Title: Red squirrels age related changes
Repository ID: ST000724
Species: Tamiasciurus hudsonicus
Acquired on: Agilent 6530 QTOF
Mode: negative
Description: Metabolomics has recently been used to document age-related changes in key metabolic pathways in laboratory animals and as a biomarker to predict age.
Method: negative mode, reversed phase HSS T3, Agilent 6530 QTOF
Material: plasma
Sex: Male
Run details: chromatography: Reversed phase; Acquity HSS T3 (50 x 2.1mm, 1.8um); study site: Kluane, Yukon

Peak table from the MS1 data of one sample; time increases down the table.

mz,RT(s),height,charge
161.046,388,1.8e3,-
442.184,388,1.7e3,1
379.161,388,2.4e3,1
399.102,390,1.5e3,-
397.106,390,3.6e3,-
429.119,390,2.4e3,-
204.071,391,1.5e3,-
189.029,393,2.2e3,-
199.058,393,3.9e3,1
190.050,395,1.8e3,-
317.076,397,1.9e3,-
247.063,398,1.5e3,-
223.014,399,4.0e3,1
264.087,400,2.5e3,-
353.103,400,1.7e3,-
233.043,400,6.4e3,1
59.015,400,2.8e3,-
383.125,404,1.8e3,-
241.075,404,9.3e3,-
239.145,404,1.9e3,-
381.113,405,5.1e3,-
403.095,405,2.3e3,-
283.134,405,5.3e3,-
413.122,405,4.3e3,1
341.123,408,1.5e3,1
393.176,409,4.3e3,1
383.146,409,2.3e3,-
283.083,410,5.1e3,-
361.148,410,3.8e3,1
411.187,411,7.6e3,1
401.160,411,2.5e3,1
273.092,411,2.6e3,-
131.071,413,5.1e3,1
164.928,413,1.8e3,-
271.166,415,2.3e3,-
145.061,415,1.8e3,-
240.085,419,1.7e3,-
411.187,419,5.7e3,1
163.040,422,2.1e3,-
192.066,425,1.5e3,-
345.154,425,1.5e3,-
207.048,428,1.4e3,-
174.956,429,5.8e3,-
413.173,431,1.7e3,1
143.071,431,3.2e3,-
206.081,432,1.7e3,-
233.042,433,2.2e3,-
225.088,436,2.1e3,-
181.051,436,2.1e3,-
241.107,437,1.7e3,-
269.102,439,1.7e3,-
240.085,440,6.8e3,-
230.056,440,3.4e3,-
208.074,440,2.8e3,-
130.087,441,2.8e3,-
205.839,447,2.9e3,-
114.056,448,1.5e3,-
363.124,450,5.6e3,1
483.094,450,2.4e3,1
413.122,453,5.8e3,1
403.093,453,2.9e3,1
272.054,454,1.9e3,-
145.087,456,3.3e3,-
295.140,456,3.5e3,1
485.077,457,2.5e3,1
199.097,457,2.3e3,-
208.061,458,4.9e3,1
222.990,459,1.7e3,-
245.091,460,1.5e3,-
217.107,460,2.0e3,-
337.150,462,8.3e3,1
229.017,462,1.6e3,-
197.081,463,3.3e3,-
375.133,464,3.9e3,-
421.137,465,5.4e3,1
411.109,465,2.7e3,1
190.927,465,1.6e3,-
145.043,468,8.9e3,1
144.046,468,3.1e3,-
203.093,469,1.7e3,-
329.124,470,2.5e3,-
248.984,470,1.7e3,-
319.097,470,1.9e3,-
365.085,471,2.4e3,-
469.114,471,4.7e3,1
255.822,471,3.2e3,-
186.113,472,2.8e3,-
337.150,472,2.8e3,-
274.070,473,3.0e3,-
264.041,473,1.8e3,-
215.091,473,4.1e3,-
207.836,474,2.7e3,-
143.071,475,7.5e3,1
172.097,475,4.0e3,-
224.056,475,2.8e3,-
336.109,476,3.4e3,-
498.256,478,1.8e3,1
363.071,480,3.8e3,1
353.040,480,1.6e3,-
425.166,481,1.6e3,-
306.138,482,3.9e3,-
469.115,483,2.1e3,1
134.865,483,2.0e3,-
377.136,484,7.6e3,1
196.025,485,3.6e3,-
337.151,485,3.8e3,1
313.080,486,2.9e3,-
361.150,486,1.5e3,-
343.140,487,5.1e3,1
403.161,489,1.8e3,-
286.076,490,2.1e3,-
102.957,491,1.6e3,-
178.977,493,2.4e3,-
225.089,501,2.8e3,-
220.133,501,1.5e3,-
135.044,502,1.5e3,-
575.199,503,1.5e3,1
202.108,504,7.3e3,1
194.984,505,2.1e3,-
222.000,505,1.7e3,-
426.189,505,4.5e3,1
257.011,505,3.1e3,-
297.038,505,2.9e3,-
257.013,506,2.8e3,-
329.090,506,1.9e3,-
195.063,507,2.9e3,-
375.167,507,2.1e3,1
145.086,508,3.8e3,-
343.140,509,2.5e3,-
219.124,511,1.6e3,-
361.151,511,1.5e3,-
179.041,511,1.5e3,-
180.974,514,1.7e3,-
367.153,515,3.1e3,-
174.056,515,1.5e3,-
488.225,515,4.1e3,1
377.182,515,4.0e3,1
456.201,516,4.3e3,1
471.076,516,2.4e3,-
539.193,517,2.0e3,-
517.207,517,2.3e3,1
782.219,517,2.0e3,-
820.140,518,2.3e3,-
244.118,518,2.0e3,-
788.360,518,1.9e3,1
756.332,518,1.8e3,1
779.248,518,1.8e3,-
491.063,518,1.5e3,-
195.810,518,1.5e3,-
508.976,518,3.5e3,-
441.121,518,1.6e3,1
775.227,519,3.3e3,1
443.106,519,2.1e3,-
755.247,519,1.5e3,-
391.139,520,4.5e3,1
471.008,520,4.0e3,-
221.132,520,3.4e3,1
521.238,520,3.2e3,1
283.133,520,2.9e3,1
408.130,520,2.2e3,1
729.232,520,1.7e3,-
509.971,520,5.2e3,1
143.086,520,5.0e3,1
347.305,520,1.8e3,-
817.144,521,6.2e3,-
506.979,521,3.9e3,-
818.140,521,9.1e3,1
175.097,522,2.9e3,-
565.987,522,1.7e3,1
479.111,522,1.6e3,-
475.092,522,5.3e3,1
491.061,522,1.5e3,-
481.109,523,4.9e3,1
781.221,523,4.6e3,-
771.217,523,2.0e3,-
473.007,523,2.5e3,1
783.182,523,1.7e3,1
471.073,524,2.4e3,1
187.098,524,1.7e3,-
157.086,525,1.9e3,-
201.113,525,3.7e3,1
550.208,525,1.6e3,1
272.055,527,1.5e3,-
405.118,530,6.0e3,1
429.213,530,2.8e3,1
223.065,531,1.6e3,-
145.086,532,1.7e3,-
219.123,532,2.1e3,-
217.107,533,2.3e3,-
399.176,533,2.2e3,1
236.092,534,7.7e3,1
397.114,537,2.6e3,-
325.095,538,2.2e3,-
287.063,539,2.0e3,-
309.044,542,2.8e3,-
361.151,542,2.1e3,-
509.240,542,1.6e3,-
159.102,543,2.0e3,-
477.107,544,2.1e3,1
717.288,544,8.6e3,1
405.110,544,8.4e3,1
450.138,544,3.5e3,1
473.022,544,3.4e3,-
730.307,544,3.1e3,1
507.993,544,2.6e3,1
473.090,544,2.4e3,1
785.223,544,2.3e3,-
348.316,544,1.6e3,-
475.021,545,2.4e3,-
483.124,545,2.9e3,1
401.147,545,2.8e3,1
429.177,555,3.1e3,1
468.199,563,2.0e3,-
262.112,565,2.0e3,-
297.099,566,7.0e3,-
349.108,568,2.8e3,-
401.183,569,1.6e3,-
313.130,569,1.6e3,-
401.178,569,1.6e3,-
190.928,569,1.5e3,-
199.096,570,1.8e3,-
199.098,572,1.5e3,-
377.181,572,2.7e3,1
229.108,573,6.0e3,1
345.134,574,2.6e3,-
178.977,574,2.5e3,-
401.168,578,1.9e3,-
413.143,580,2.3e3,1
793.858,581,2.2e3,2
175.097,582,5.1e3,1
491.157,584,3.6e3,1
743.336,584,3.4e3,2
319.139,585,2.1e3,1
230.082,586,5.5e3,1
164.929,589,1.6e3,-
217.108,592,2.9e3,-
145.087,595,1.8e3,-
238.072,598,2.3e3,-
242.943,599,1.5e3,-
525.233,600,2.3e3,-
523.218,606,3.2e3,-
132.867,607,1.9e3,-
281.082,607,5.8e3,1
317.116,610,1.9e3,-
327.146,610,1.6e3,-
189.113,612,9.2e3,1
275.149,615,1.6e3,-
187.097,616,2.9e3,-
306.138,616,9.2e3,-
143.108,616,2.6e3,-
171.102,619,1.8e3,-
213.074,619,1.5e3,-
248.132,621,1.5e3,-
185.082,623,2.3e3,-
319.140,625,2.0e3,-
161.045,626,1.5e3,-
255.123,630,1.5e3,-
295.118,631,2.0e3,-
242.944,631,1.6e3,-
187.097,631,1.6e3,-
238.072,634,4.1e3,1
530.735,634,1.6e3,2
339.203,638,1.5e3,1
203.128,639,1.8e3,-
401.147,639,4.7e3,1
179.043,639,1.5e3,-
523.218,641,1.7e3,1
134.867,642,1.7e3,-
495.129,642,2.1e3,1
531.104,642,1.7e3,-
541.134,643,2.2e3,1
429.189,643,8.6e3,1
361.149,643,1.9e3,-
248.132,644,3.7e3,1
377.181,645,3.7e3,1
525.234,645,3.1e3,1
367.153,646,2.3e3,-
487.305,650,1.7e3,1
190.928,650,1.6e3,-
219.847,651,1.7e3,-
313.130,652,4.7e3,1
589.196,652,3.5e3,1
363.178,654,1.8e3,-
425.146,655,2.4e3,1
345.154,655,2.8e3,1
277.127,656,1.9e3,-
245.057,656,1.9e3,-
311.962,657,1.5e3,-
333.154,657,2.2e3,-
277.066,658,1.7e3,-
220.099,659,1.5e3,-
385.189,660,1.6e3,-
149.060,662,3.4e3,1
311.901,662,1.5e3,-
377.182,663,1.8e3,1
309.902,663,1.7e3,-
347.170,665,4.2e3,-
434.197,667,1.6e3,1
231.122,667,1.6e3,-
485.167,669,1.9e3,1
178.050,670,3.7e3,-
140.986,672,3.5e3,-
683.328,673,1.6e3,1
359.171,674,9.0e3,1
203.128,674,2.6e3,1
171.102,676,7.1e3,1
715.808,677,2.1e3,2
509.239,679,4.6e3,1
413.167,680,7.1e3,1
423.202,680,5.3e3,1
415.171,680,2.3e3,1
665.285,681,8.0e3,2
676.274,681,1.7e3,2
359.171,682,4.5e3,-
309.102,686,5.0e3,1
387.166,686,6.0e3,-
413.148,688,1.6e3,-
485.167,693,2.5e3,1
243.122,694,3.2e3,1
173.118,695,2.4e3,-
243.124,695,3.1e3,1
201.112,696,1.8e3,-
199.097,697,7.0e3,1
445.190,697,5.3e3,1
525.234,699,5.6e3,1
377.182,700,8.7e3,1
367.152,700,2.5e3,-
207.930,701,1.5e3,-
341.126,701,1.8e3,1
413.145,701,1.5e3,-
527.249,702,3.0e3,1
243.123,703,1.7e3,-
359.171,705,5.0e3,1
577.226,705,2.8e3,1
507.223,707,4.7e3,1
829.304,707,2.5e3,2
178.050,708,1.8e3,-
341.123,710,2.2e3,-
203.128,710,2.9e3,-
805.985,710,1.7e3,-
982.989,711,5.0e3,1
68.996,711,1.7e3,-
271.121,714,1.7e3,-
261.090,714,2.4e3,-
225.113,715,1.8e3,-
271.117,716,1.9e3,-
248.960,717,1.5e3,-
443.192,720,6.0e3,1
279.068,722,2.7e3,-
381.109,722,1.5e3,-
389.125,724,3.1e3,1
373.151,724,2.5e3,1
405.177,725,4.6e3,1
347.152,726,5.2e3,1
441.204,728,1.5e3,-
134.868,728,1.6e3,-
225.073,735,1.7e3,-
449.144,737,1.8e3,-
158.090,738,1.9e3,-
200.099,739,1.7e3,-
242.947,739,1.5e3,-
345.156,739,3.0e3,1
221.080,739,1.9e3,-
169.087,741,2.1e3,-
225.111,742,1.7e3,-
509.240,744,5.6e3,1
341.125,745,4.2e3,1
413.180,747,5.6e3,1
214.137,747,3.5e3,-
525.233,747,3.2e3,1
281.103,747,1.9e3,-
171.102,747,2.4e3,-
445.192,747,1.6e3,-
527.249,748,4.2e3,1
387.170,751,2.3e3,1
242.945,754,1.6e3,-
417.195,755,3.6e3,-
355.141,755,1.6e3,-
691.319,757,5.7e3,1
255.822,757,3.8e3,-
481.131,757,2.1e3,1
713.302,757,2.0e3,1
265.851,757,1.6e3,-
403.115,758,4.8e3,1
171.102,758,3.9e3,-
427.163,758,1.6e3,-
164.836,758,1.6e3,-
243.123,758,1.5e3,-
190.928,761,2.2e3,-
541.266,762,6.0e3,1
169.087,762,1.6e3,-
511.255,763,8.9e3,1
207.064,763,1.6e3,-
525.235,763,3.4e3,-
373.151,766,3.9e3,1
527.249,766,3.0e3,1
507.223,767,6.5e3,1
359.171,767,3.3e3,1
134.866,769,2.0e3,-
511.254,772,2.9e3,-
